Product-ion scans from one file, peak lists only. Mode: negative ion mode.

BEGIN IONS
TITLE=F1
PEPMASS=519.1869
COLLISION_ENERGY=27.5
59.0125 90
71.0126 44
73.0282 100
83.0127 23
85.0283 3
89.0232 8
91.0541 8
101.0232 60
109.0286 7
113.0233 12
119.0339 2
121.0286 7
125.0237 3
131.0342 5
134.0366 3
135.0442 68
136.0478 3
143.0338 4
161.0448 9
297.1134 29
298.1178 4
519.1872 23
END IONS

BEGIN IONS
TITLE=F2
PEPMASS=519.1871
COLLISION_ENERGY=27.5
59.0125 3
65.0384 2
91.0541 11
93.0335 2
109.0284 18
121.0285 12
135.0441 100
136.0475 4
147.0442 2
148.0519 3
159.0443 1
160.0522 3
163.0757 4
167.0705 1
175.0756 6
193.0863 19
194.0908 1
315.1238 55
316.1266 5
519.1865 2
END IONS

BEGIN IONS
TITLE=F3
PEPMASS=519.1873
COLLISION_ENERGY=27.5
59.0125 1
65.0383 2
91.0541 10
93.0334 2
109.0284 17
121.0285 11
135.0442 100
136.0475 4
147.0442 2
148.0521 3
160.0522 2
163.0756 5
167.0706 1
175.0757 6
193.0864 18
194.0898 1
315.1238 45
316.1271 4
519.1884 2
END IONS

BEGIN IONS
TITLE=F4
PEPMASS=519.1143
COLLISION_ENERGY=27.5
59.0125 85
61.9870 15
71.0125 17
73.0282 9
83.0127 8
85.0282 8
89.0232 9
93.0334 21
101.0234 11
107.0127 15
108.0207 9
109.0285 14
113.0232 8
119.0492 33
135.0444 19
151.0029 42
152.0105 8
177.0190 8
191.0559 14
271.0612 100
272.0647 9
475.1235 29
END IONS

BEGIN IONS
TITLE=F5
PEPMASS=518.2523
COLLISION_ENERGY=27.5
78.9578 48
96.9684 6
150.9792 1
152.9949 100
153.9985 2
171.0057 4
277.2177 1
431.2200 19
432.2234 2
518.2519 2
END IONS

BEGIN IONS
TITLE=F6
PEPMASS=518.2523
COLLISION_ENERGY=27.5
78.9578 53
96.9685 7
150.9793 2
152.9949 100
153.9984 1
171.0056 4
431.2201 20
432.2240 2
518.2515 2
END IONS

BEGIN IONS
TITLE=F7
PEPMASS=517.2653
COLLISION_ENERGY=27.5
59.0125 100
60.0159 1
71.0126 6
73.0282 5
83.0128 1
85.0285 1
89.0232 2
101.0232 5
113.0235 3
119.0494 1
135.0443 5
161.0237 7
161.0454 1
175.0759 3
191.0564 1
295.0988 1
337.1084 2
355.1172 2
475.1624 1
END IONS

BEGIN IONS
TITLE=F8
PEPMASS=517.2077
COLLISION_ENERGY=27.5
59.0125 22
65.0383 2
71.0125 2
91.0541 11
93.0332 2
101.0232 1
109.0284 13
121.0284 9
135.0441 100
136.0475 4
137.0599 2
147.0442 2
148.0520 12
163.0755 18
215.1069 1
233.1179 17
234.1215 1
355.1549 41
356.1588 6
457.2812 1
475.2906 1
517.2086 15
END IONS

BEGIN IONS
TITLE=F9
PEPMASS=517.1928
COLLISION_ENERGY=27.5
59.0126 100
69.0333 4
71.0126 70
72.9917 4
73.0281 6
81.0334 4
85.0283 11
89.0232 74
97.0284 8
101.0232 19
113.0234 13
125.0234 33
131.0340 16
143.0342 4
148.0520 30
149.0447 16
161.0236 4
161.0448 6
163.0756 15
191.0555 5
233.0652 3
293.0880 19
END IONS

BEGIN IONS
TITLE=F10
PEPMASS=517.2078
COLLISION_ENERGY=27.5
59.0125 10
65.0383 2
71.0125 1
91.0541 12
93.0334 3
109.0284 16
121.0284 10
135.0441 100
136.0475 4
137.0599 1
147.0442 2
148.0521 8
163.0755 12
191.0552 1
233.1179 13
234.1228 1
355.1549 53
356.1586 7
517.2078 3
END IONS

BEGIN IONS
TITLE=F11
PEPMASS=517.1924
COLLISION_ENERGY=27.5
57.0332 71
59.0125 11
71.0127 4
85.0283 2
89.0231 1
99.0440 38
101.0232 14
113.0233 2
125.0234 19
135.0438 4
163.0392 34
164.0425 2
178.0627 44
179.0665 2
181.0499 21
182.0530 1
191.0554 2
193.0862 19
196.0735 26
211.0970 100
212.1005 4
355.1193 2
END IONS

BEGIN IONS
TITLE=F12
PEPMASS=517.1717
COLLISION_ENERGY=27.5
59.0125 31
71.0126 6
91.0541 12
93.0335 4
109.0282 4
121.0285 5
122.0364 4
130.0413 4
133.0285 7
135.0441 67
161.0235 100
162.0271 5
163.0755 56
175.0756 6
193.0863 18
219.0659 10
237.0767 9
307.0974 4
337.1080 10
355.1186 77
356.1225 8
517.1710 19
END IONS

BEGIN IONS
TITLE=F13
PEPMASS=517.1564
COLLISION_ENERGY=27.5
57.0333 52
59.0125 100
71.0125 31
73.0281 11
89.0233 20
99.0440 32
101.0232 32
106.0650 49
113.0233 14
125.0230 21
150.0552 44
152.0102 14
163.0392 20
164.0708 12
178.0625 26
191.0554 25
193.0865 14
194.0452 16
196.0740 18
208.0000 12
211.0970 70
356.0982 43
END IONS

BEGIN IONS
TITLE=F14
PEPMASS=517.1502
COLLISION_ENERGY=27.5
79.0540 5
93.0333 5
109.0284 17
123.0441 53
135.0442 10
137.0234 26
149.0236 5
151.0392 35
165.0547 5
189.0184 5
193.0493 5
201.0553 7
203.0346 7
227.0710 21
253.0504 20
255.0662 100
256.0696 8
347.0927 5
365.1029 48
366.1053 6
499.1399 6
517.1495 14
END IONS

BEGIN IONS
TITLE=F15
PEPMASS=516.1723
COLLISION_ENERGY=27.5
59.0125 2
71.0126 6
71.0489 7
85.0282 2
88.0391 4
93.0333 2
99.0439 3
108.0205 30
109.0286 11
135.0443 2
146.0813 11
151.0389 1
152.0106 34
153.0185 11
163.0395 2
173.0448 2
191.0555 5
218.1032 2
315.0722 2
342.0696 1
369.0815 4
516.1722 100
END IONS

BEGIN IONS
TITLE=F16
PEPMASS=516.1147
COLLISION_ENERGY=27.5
59.0126 12
61.9870 100
71.0125 2
109.0284 5
135.0442 11
147.0441 2
149.0605 2
159.0443 7
173.0602 4
176.0471 4
187.0758 3
191.0550 4
205.0864 7
215.0707 5
217.0864 12
226.0631 2
229.0864 4
255.1022 8
321.1119 3
347.1282 2
365.1390 19
366.1416 3
END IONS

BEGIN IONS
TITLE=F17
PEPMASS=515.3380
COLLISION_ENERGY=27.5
59.0123 5
78.9579 4
89.0093 3
97.9726 3
107.0856 4
139.1111 4
195.1376 6
199.1331 5
205.1208 4
205.1590 4
223.1336 47
224.1378 4
291.1966 46
309.2071 100
310.2101 8
347.2578 11
END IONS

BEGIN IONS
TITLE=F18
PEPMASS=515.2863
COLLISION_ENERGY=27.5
59.0125 34
71.0126 14
73.0281 8
83.0125 3
85.0283 7
87.0075 5
87.0439 4
89.0230 3
101.0233 9
111.0076 5
113.0234 4
135.0442 3
173.0445 3
191.0557 10
223.1698 15
293.2122 7
311.2229 16
353.2326 2
455.2649 10
473.2755 22
474.2786 3
515.2861 100
END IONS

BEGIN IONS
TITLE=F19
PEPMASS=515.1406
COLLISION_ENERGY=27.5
59.0125 4
67.0176 4
71.0125 3
85.0283 4
93.0333 23
111.0441 5
127.0387 2
135.0442 78
136.0476 3
137.0234 4
155.0342 5
161.0234 8
173.0446 60
174.0474 2
179.0342 100
180.0370 3
191.0554 46
323.0764 4
341.0876 42
342.0913 4
353.1075 8
515.1400 31
END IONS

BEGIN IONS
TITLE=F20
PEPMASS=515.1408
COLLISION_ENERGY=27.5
59.0125 1
71.0125 2
85.0282 14
87.0075 3
93.0333 7
111.0440 2
127.0389 3
132.0207 2
133.0286 9
135.0441 7
160.0154 4
161.0235 52
162.0268 2
173.0444 3
179.0341 5
191.0554 100
192.0586 3
323.0771 43
324.0816 2
341.0872 2
353.0879 2
515.1404 17
END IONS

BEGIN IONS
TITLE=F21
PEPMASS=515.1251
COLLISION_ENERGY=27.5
59.0125 28
71.0126 28
73.0280 6
78.9576 8
85.0282 13
89.0232 35
93.0334 18
101.0231 16
111.0443 8
113.0233 8
119.0340 11
135.0442 31
142.9975 13
161.0233 14
161.0439 8
173.0451 44
179.0346 37
179.0551 20
191.0554 71
323.0766 13
341.1102 100
342.1127 7
END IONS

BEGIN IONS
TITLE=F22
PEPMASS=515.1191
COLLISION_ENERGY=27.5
59.0125 9
71.0126 4
85.0282 8
93.0334 25
109.0282 4
111.0441 8
133.0286 10
134.0367 5
135.0442 89
136.0479 4
137.0237 8
155.0342 13
161.0237 28
173.0448 100
179.0343 87
180.0379 4
191.0555 74
323.0554 6
335.0771 14
353.0877 80
354.0918 5
515.1180 29
END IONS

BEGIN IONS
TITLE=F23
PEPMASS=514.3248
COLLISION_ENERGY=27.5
59.0126 4
61.9871 100
135.0443 1
173.0449 1
191.0556 4
251.0712 1
323.0564 2
453.3342 1
454.3379 2
END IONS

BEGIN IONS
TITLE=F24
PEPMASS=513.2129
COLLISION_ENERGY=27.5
93.0334 2
107.0491 3
119.0491 100
120.0524 4
134.0361 1
166.0263 1
173.0595 1
174.0676 1
189.0914 79
190.0947 5
203.1070 8
309.1495 28
310.1525 4
END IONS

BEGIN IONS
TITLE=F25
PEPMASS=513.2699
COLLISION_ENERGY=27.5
59.0125 75
71.0126 40
72.9917 4
73.0282 42
83.0125 13
85.0283 6
89.0232 7
93.0333 4
101.0232 30
113.0234 10
161.0447 4
191.0556 10
265.1804 7
273.1870 5
291.1967 34
292.2011 4
309.1137 9
309.2077 3
453.2473 5
469.3171 4
471.2593 9
513.2694 100
END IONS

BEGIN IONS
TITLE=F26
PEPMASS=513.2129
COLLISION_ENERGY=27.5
59.0125 4
93.0334 8
107.0491 4
119.0492 100
120.0526 4
134.0364 1
147.0444 1
148.0520 1
162.0312 1
166.0261 2
173.0604 2
174.0680 1
177.0909 1
189.0914 72
190.0951 4
191.0557 2
203.1072 24
204.1106 2
215.1079 2
309.1495 30
310.1533 3
END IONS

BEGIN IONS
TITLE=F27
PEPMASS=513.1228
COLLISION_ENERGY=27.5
71.0126 1
78.9578 41
96.9684 100
170.9016 4
END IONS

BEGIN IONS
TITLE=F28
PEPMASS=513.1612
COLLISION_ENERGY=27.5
59.0125 100
71.0125 31
73.0281 11
85.0282 11
87.0075 7
89.0232 7
93.0333 10
101.0233 11
113.0234 11
119.0492 8
121.0285 12
125.0235 5
135.0441 14
173.0450 8
179.0338 5
189.0917 5
191.0554 32
221.1181 5
247.0973 5
451.1608 43
469.1707 50
470.1754 8
END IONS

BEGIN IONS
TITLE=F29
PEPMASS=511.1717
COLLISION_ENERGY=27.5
59.0125 15
71.0125 6
73.0281 5
80.9639 12
101.0231 4
191.0549 5
224.1076 22
236.0715 9
253.0742 5
268.0979 23
283.1211 13
295.0843 6
311.1275 4
312.0873 13
315.1111 10
327.1097 11
359.1000 4
393.1823 6
405.1825 16
423.1924 13
467.1827 12
511.1740 100
END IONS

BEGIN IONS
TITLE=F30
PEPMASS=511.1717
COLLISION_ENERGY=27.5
59.0125 15
71.0125 6
73.0281 5
80.9639 12
101.0231 4
191.0549 5
224.1076 22
236.0715 9
253.0742 5
268.0979 23
283.1211 13
295.0843 6
311.1275 4
312.0873 13
315.1111 10
327.1097 11
359.1000 4
393.1823 6
405.1825 16
423.1924 13
467.1827 12
511.1740 100
END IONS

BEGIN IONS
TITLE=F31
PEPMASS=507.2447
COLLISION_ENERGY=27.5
59.0125 100
71.0125 2
73.0281 2
83.0127 1
89.0232 1
101.0232 3
113.0234 1
125.0235 4
161.0447 1
191.0561 1
275.0571 1
285.0425 1
303.0523 1
447.2260 1
END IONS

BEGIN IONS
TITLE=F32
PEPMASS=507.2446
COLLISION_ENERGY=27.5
59.0125 100
60.0159 1
69.9280 2
71.0125 4
73.0284 1
75.0075 1
85.0283 1
89.0232 2
101.0233 2
113.0234 2
125.0235 1
167.1073 1
173.0452 1
191.0552 4
345.1092 1
447.2237 3
END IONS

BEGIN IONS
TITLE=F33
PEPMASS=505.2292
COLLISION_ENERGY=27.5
59.0125 100
71.0126 27
73.0283 54
75.0075 23
85.0282 11
89.0232 19
93.0334 5
99.0437 10
101.0231 15
113.0232 7
119.0335 7
189.1279 6
191.0548 12
251.1290 11
255.0298 6
271.0245 8
281.1748 5
300.0274 17
301.0344 7
325.1658 60
326.1690 6
505.2268 50
END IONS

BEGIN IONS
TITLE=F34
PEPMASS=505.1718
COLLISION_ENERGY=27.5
59.0125 37
71.0125 15
73.0282 23
83.0126 7
91.0541 11
101.0232 18
109.0283 6
113.0233 5
121.0284 22
135.0441 100
147.0441 21
161.0598 37
165.0548 11
177.0548 18
195.0656 9
271.0250 7
283.0977 18
300.0276 12
301.0345 5
301.1079 11
369.1186 11
505.1725 17
END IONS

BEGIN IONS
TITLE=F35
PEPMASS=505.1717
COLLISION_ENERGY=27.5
59.0125 13
67.0175 3
91.0540 9
109.0284 8
117.0699 3
121.0284 24
135.0441 100
136.0473 4
147.0442 22
151.0027 4
153.0549 7
161.0598 52
165.0548 52
179.0705 27
191.0706 10
243.0292 5
255.0295 13
271.0247 26
300.0273 44
301.0347 21
301.1079 47
302.1112 4
END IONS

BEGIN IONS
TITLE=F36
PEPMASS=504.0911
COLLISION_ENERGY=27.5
59.0125 66
65.0020 21
71.0125 33
83.0126 10
89.0231 33
101.0231 15
107.0128 21
113.0235 15
119.0339 13
121.0287 10
124.0159 12
125.0234 26
151.0028 60
152.0110 20
178.9978 23
179.0554 9
269.0092 27
291.0206 13
300.0275 100
381.0539 48
402.0593 58
419.0403 19
END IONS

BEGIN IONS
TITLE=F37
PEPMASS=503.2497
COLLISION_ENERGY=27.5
59.0125 100
71.0125 29
73.0281 12
85.0282 12
101.0236 15
109.0285 15
113.0233 15
119.0493 16
121.0283 13
123.0439 12
135.0441 56
137.0236 25
149.0599 28
191.0558 17
201.0912 27
205.0866 16
219.1019 27
241.0513 15
269.0451 25
341.1021 41
341.1403 25
503.2535 19
END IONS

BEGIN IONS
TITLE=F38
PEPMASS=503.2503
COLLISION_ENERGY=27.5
59.0125 100
71.0126 30
73.0282 9
78.9577 16
85.0282 12
89.0232 10
93.0332 5
96.9686 5
101.0232 16
109.0284 7
113.0234 10
119.0496 5
135.0443 16
161.0445 5
161.0594 5
173.0447 5
191.0555 11
241.0507 5
265.0496 9
269.0456 7
341.1027 26
503.2494 24
END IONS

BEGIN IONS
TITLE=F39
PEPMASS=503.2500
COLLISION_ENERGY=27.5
59.0125 40
71.0125 61
73.0282 24
85.0282 23
89.0232 21
99.0076 12
101.0232 47
109.0283 11
113.0233 19
121.0284 45
133.0284 18
135.0442 9
147.0441 17
159.0440 24
161.0446 22
165.0548 9
177.0548 12
281.0818 27
299.0923 75
300.0955 9
371.2071 59
503.2495 100
END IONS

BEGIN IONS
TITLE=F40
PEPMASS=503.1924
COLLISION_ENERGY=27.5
55.0177 2
58.0047 1
59.0125 100
69.0334 2
71.0126 41
73.0282 86
83.0126 20
85.0282 4
89.0232 7
101.0233 50
113.0234 9
119.0492 37
125.0237 2
131.0346 3
143.0344 3
149.0449 2
155.0341 2
159.0447 2
161.0449 7
265.0880 3
281.1183 11
503.1923 8
END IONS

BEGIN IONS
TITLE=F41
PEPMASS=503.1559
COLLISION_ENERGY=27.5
59.0125 63
71.0125 19
73.0282 9
85.0283 10
101.0232 10
109.0284 9
119.0492 98
121.0284 16
135.0442 55
137.0234 30
149.0599 10
165.0549 13
179.0342 33
197.0448 13
201.0915 16
205.0863 9
219.1023 10
281.0819 14
299.0924 100
300.0957 10
341.1026 21
341.1399 16
END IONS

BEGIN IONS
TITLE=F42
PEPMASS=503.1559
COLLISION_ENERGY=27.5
59.0125 40
67.0176 4
71.0125 18
73.0282 23
83.0126 7
89.0232 4
90.9847 6
101.0232 17
109.0284 23
113.0233 5
121.0285 27
123.0440 3
133.0286 35
135.0442 13
147.0443 7
159.0443 29
265.0504 12
281.0818 100
282.0853 9
341.1027 12
461.1443 6
503.1565 17
END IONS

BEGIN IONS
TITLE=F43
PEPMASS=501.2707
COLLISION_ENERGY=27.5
59.0125 100
60.0159 1
71.0126 5
85.0283 2
89.0234 2
101.0232 2
113.0234 2
121.0283 2
135.0440 1
191.0552 1
460.3301 1
END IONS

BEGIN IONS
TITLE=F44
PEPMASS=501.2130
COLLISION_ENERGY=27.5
65.0383 2
91.0540 11
93.0333 2
109.0283 15
121.0284 14
135.0441 100
136.0474 4
137.0234 2
147.0442 5
159.0442 3
191.1073 1
202.0993 1
217.1227 17
218.1252 1
339.1599 45
340.1632 5
347.0923 1
391.0833 2
END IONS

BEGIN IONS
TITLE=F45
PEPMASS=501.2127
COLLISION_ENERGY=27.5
59.0125 6
65.0383 2
91.0541 11
93.0334 2
109.0284 12
121.0284 13
135.0441 100
136.0474 4
147.0442 7
159.0442 3
191.0557 1
191.1073 1
202.0992 1
203.1071 2
217.1230 18
218.1262 1
339.1599 40
340.1629 4
501.2124 3
END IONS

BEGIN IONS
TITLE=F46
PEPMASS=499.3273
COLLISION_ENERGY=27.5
59.0125 100
96.9596 1
154.0611 1
217.0426 1
259.0867 1
347.2596 1
365.2693 10
END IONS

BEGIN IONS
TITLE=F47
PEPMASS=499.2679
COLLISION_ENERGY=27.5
59.0125 71
67.0817 2
70.0427 2
78.9577 25
96.9684 2
152.9950 38
171.0059 3
225.2223 6
227.0328 9
245.0436 5
255.7943 2
271.2278 100
272.2317 9
466.5225 2
499.2670 54
END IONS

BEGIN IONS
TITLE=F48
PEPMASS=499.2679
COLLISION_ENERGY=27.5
59.0125 74
78.9578 11
96.9684 1
152.9950 11
171.0055 3
227.0327 2
245.0433 7
271.2278 100
272.2309 9
499.2680 23
END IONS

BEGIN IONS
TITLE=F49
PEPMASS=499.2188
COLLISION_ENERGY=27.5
59.0125 97
71.0126 47
87.0075 20
93.0333 26
99.0076 21
112.9868 23
135.0442 30
140.9821 63
141.9894 19
142.9977 70
153.9900 21
154.9973 20
170.9928 34
171.1019 20
172.0005 97
173.0084 56
173.0444 26
191.0553 100
201.1125 48
213.1127 25
309.2078 28
325.2019 90
END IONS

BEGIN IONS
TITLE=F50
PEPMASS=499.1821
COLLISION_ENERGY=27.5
59.0125 13
71.0126 6
85.0282 11
87.0075 3
89.0231 2
93.0333 10
108.0205 12
109.0285 8
111.0441 3
127.0390 2
134.0364 5
135.0443 2
152.0106 12
153.0183 5
173.0447 19
187.0392 2
187.0757 3
191.0554 100
192.0582 4
202.0630 2
307.1187 3
499.1842 17
END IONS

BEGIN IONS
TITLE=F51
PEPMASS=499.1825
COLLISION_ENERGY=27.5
57.0332 93
59.0125 40
71.0124 5
73.0283 3
85.0281 4
89.0232 2
99.0440 42
101.0232 17
113.0235 3
125.0233 14
135.0441 9
152.0107 3
161.0449 2
163.0392 79
164.0420 4
173.0447 3
178.0627 71
179.0675 4
191.0554 5
193.0863 100
194.0895 6
499.1866 4
END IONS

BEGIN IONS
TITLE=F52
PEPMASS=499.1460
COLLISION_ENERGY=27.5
59.0126 14
67.0175 2
71.0126 9
85.0283 3
87.0075 2
89.0233 6
93.0334 18
96.9589 1
101.0232 5
111.0075 2
111.0441 3
113.0232 3
119.0341 4
119.0489 2
137.0234 5
155.0339 3
163.0390 2
173.0448 32
174.0477 1
191.0555 3
353.1089 100
354.1123 8
END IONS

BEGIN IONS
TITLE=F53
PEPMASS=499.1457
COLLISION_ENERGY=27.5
59.0126 10
60.9917 3
67.0176 12
69.0333 4
71.0126 8
85.0283 4
87.0075 13
89.0233 5
93.0334 75
96.9590 5
101.0231 5
111.0442 12
119.0492 28
137.0235 4
155.0336 5
163.0392 20
173.0447 50
191.0554 83
337.0927 16
353.1088 75
354.1119 5
499.1457 100
END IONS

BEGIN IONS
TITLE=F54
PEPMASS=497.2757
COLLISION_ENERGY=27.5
59.0125 100
71.0126 61
73.0282 73
83.0126 28
85.0283 9
89.0233 8
93.0333 5
101.0232 54
113.0234 12
119.0338 4
125.0232 4
131.0338 4
135.0438 4
149.0443 4
161.0446 10
173.0447 4
191.0554 12
275.2017 44
276.2048 3
293.2112 7
455.2649 4
497.2754 37
END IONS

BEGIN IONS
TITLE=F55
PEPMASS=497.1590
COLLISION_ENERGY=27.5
59.0125 100
71.0126 17
73.0283 8
85.0284 11
87.0075 5
89.0233 6
93.0333 11
99.0074 3
101.0230 12
109.0282 4
111.0076 3
113.0236 8
119.0493 7
121.0285 18
121.0654 3
135.0445 11
137.0236 6
143.1071 4
173.0443 13
191.0556 29
453.3269 10
455.2646 4
END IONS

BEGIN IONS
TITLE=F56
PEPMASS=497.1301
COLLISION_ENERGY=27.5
59.0125 6
71.0125 4
85.0283 2
87.0073 3
89.0232 4
93.0334 28
101.0233 4
107.0490 2
119.0339 2
133.0285 14
134.0367 4
135.0441 91
136.0474 4
137.0234 33
155.0338 2
161.0235 41
173.0449 3
179.0342 100
180.0379 5
191.0553 10
305.0702 2
497.1303 16
END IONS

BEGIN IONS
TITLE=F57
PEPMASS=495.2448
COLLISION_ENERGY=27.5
57.0332 3
59.0125 100
71.0125 3
73.0283 2
85.0285 2
87.0439 44
101.0233 2
103.0389 47
104.0423 1
113.0230 2
191.0558 2
296.1151 1
333.2622 1
420.1923 1
464.1807 2
END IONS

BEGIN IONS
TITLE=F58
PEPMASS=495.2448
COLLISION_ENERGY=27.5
57.0333 4
59.0125 100
60.0160 1
71.0126 5
73.0284 3
85.0284 3
87.0440 21
89.0235 2
93.0335 2
101.0235 3
103.0390 44
104.0424 1
113.0234 2
135.0446 3
171.1022 2
173.0451 1
191.0558 4
197.1177 6
215.1283 20
216.1318 2
253.0932 3
327.2190 2
END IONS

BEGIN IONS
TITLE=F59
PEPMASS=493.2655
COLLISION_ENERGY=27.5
57.0332 1
59.0125 100
60.0158 1
71.0126 7
73.0282 2
83.0127 2
85.0283 3
89.0233 1
101.0231 5
113.0233 4
135.0439 2
161.0450 1
171.1385 1
177.0182 4
191.0557 2
289.2378 2
331.2521 1
373.2234 4
391.2353 1
433.2821 11
434.2852 1
451.2921 6
END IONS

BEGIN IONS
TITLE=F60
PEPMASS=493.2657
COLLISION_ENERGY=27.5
59.0125 100
69.9901 7
71.0126 47
73.0283 6
85.0283 12
89.0232 49
101.0232 23
113.0233 18
119.0339 18
125.0233 11
135.0443 19
136.0477 7
151.0029 17
152.0069 6
161.0448 9
173.0450 7
179.0553 14
191.0555 11
287.0567 8
288.0601 9
289.0620 10
433.2439 12
END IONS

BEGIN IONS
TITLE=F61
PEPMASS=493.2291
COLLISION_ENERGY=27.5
59.0125 100
60.0159 2
71.0126 8
73.0283 4
83.0128 2
85.0283 5
87.0439 38
99.0078 2
101.0232 6
113.0234 5
120.9958 1
135.0446 2
149.0603 1
161.0453 2
181.0496 4
191.0557 3
245.0820 4
289.2387 3
303.1458 1
331.1178 2
433.2807 14
451.2912 7
END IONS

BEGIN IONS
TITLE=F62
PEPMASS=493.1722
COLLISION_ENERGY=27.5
59.0125 79
71.0125 24
73.0282 6
85.0282 13
89.0231 8
101.0232 17
113.0233 9
123.0442 6
124.0156 10
125.0234 23
135.0444 5
137.0234 18
150.0314 20
151.0391 100
163.0392 9
191.0553 9
313.0948 13
331.1184 47
332.1209 5
433.2808 19
451.2909 8
493.1686 7
END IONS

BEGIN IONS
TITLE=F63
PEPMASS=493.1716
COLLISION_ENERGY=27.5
59.0125 16
71.0125 6
108.0203 4
109.0286 11
121.0284 7
123.0440 8
124.0154 6
125.0235 11
135.0443 15
137.0236 11
149.0235 12
150.0279 5
151.0392 71
163.0392 5
163.0756 4
175.0751 5
193.0864 11
199.0758 100
200.0786 5
331.1187 50
332.1226 5
493.1709 28
END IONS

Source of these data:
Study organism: Morus alba
MS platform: Q Exactive
Title: Reference metabolome of Morus alba, several tissues, redundant spectra removed
